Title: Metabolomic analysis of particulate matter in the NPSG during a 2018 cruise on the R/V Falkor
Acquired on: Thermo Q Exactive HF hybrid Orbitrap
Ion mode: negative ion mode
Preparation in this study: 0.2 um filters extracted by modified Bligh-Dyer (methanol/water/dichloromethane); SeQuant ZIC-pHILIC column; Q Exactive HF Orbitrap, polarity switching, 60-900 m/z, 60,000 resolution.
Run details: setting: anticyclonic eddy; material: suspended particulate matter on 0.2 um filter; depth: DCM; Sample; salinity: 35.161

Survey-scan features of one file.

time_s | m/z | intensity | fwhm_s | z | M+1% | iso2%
68 | 150.055 | 9.8e4 | 6 | - | - | -
69 | 120.056 | 6.0e5 | 5 | - | - | -
69 | 118.040 | 4.3e5 | 10 | - | - | -
69 | 130.040 | 4.2e5 | 9 | - | - | -
69 | 60.870 | 3.7e5 | 5 | - | - | -
69 | 121.051 | 3.7e5 | 16 | - | - | -
69 | 150.066 | 3.4e5 | 9 | - | - | -
69 | 163.062 | 3.0e5 | 6 | - | - | -
69 | 78.918 | 1.6e5 | 109 | - | - | -
69 | 122.035 | 1.4e5 | 8 | - | - | -
69 | 287.114 | 1.2e5 | 9 | - | - | -
69 | 314.900 | 1.2e5 | 10 | - | - | -
69 | 165.077 | 1.1e5 | 6 | - | - | -
69 | 99.019 | 1.1e5 | 9 | - | - | -
69 | 127.050 | 7.5e4 | 6 | - | - | -
70 | 60.957 | 2.0e5 | 22 | - | - | -
70 | 405.213 | 8.3e4 | 11 | - | - | -
71 | 157.086 | 1.4e5 | 44 | - | - | -
71 | 60.869 | 5.2e5 | 6 | - | - | -
71 | 61.002 | 4.8e5 | 6 | - | - | -
71 | 138.066 | 1.7e5 | 6 | - | - | -
71 | 96.056 | 1.2e5 | 8 | - | - | -
71 | 190.943 | 1.1e5 | 10 | - | - | -
72 | 114.935 | 4.9e5 | 6 | - | - | -
72 | 654.788 | 1.2e5 | 5 | - | - | -
72 | 89.023 | 1.2e5 | 26 | - | - | -
72 | 111.019 | 1.1e5 | 20 | - | - | -
72 | 163.963 | 9.9e4 | 14 | - | - | -
73 | 227.354 | 2.1e5 | 15 | - | - | -
73 | 60.016 | 1.1e5 | 9 | - | - | -
73 | 138.940 | 1.1e5 | 6 | - | - | -
73 | 299.150 | 8.3e4 | 7 | - | - | -
74 | 205.159 | 1.1e5 | 18 | - | - | -
75 | 261.135 | 1.1e5 | 9 | - | - | -
77 | 114.935 | 5.1e5 | 15 | - | - | -
77 | 117.091 | 9.8e4 | 13 | - | - | -
78 | 124.998 | 1.2e5 | 15 | - | - | -
78 | 373.187 | 1.1e5 | 36 | - | - | -
79 | 60.870 | 5.9e5 | 6 | - | - | -
79 | 205.108 | 6.8e4 | 9 | - | - | -
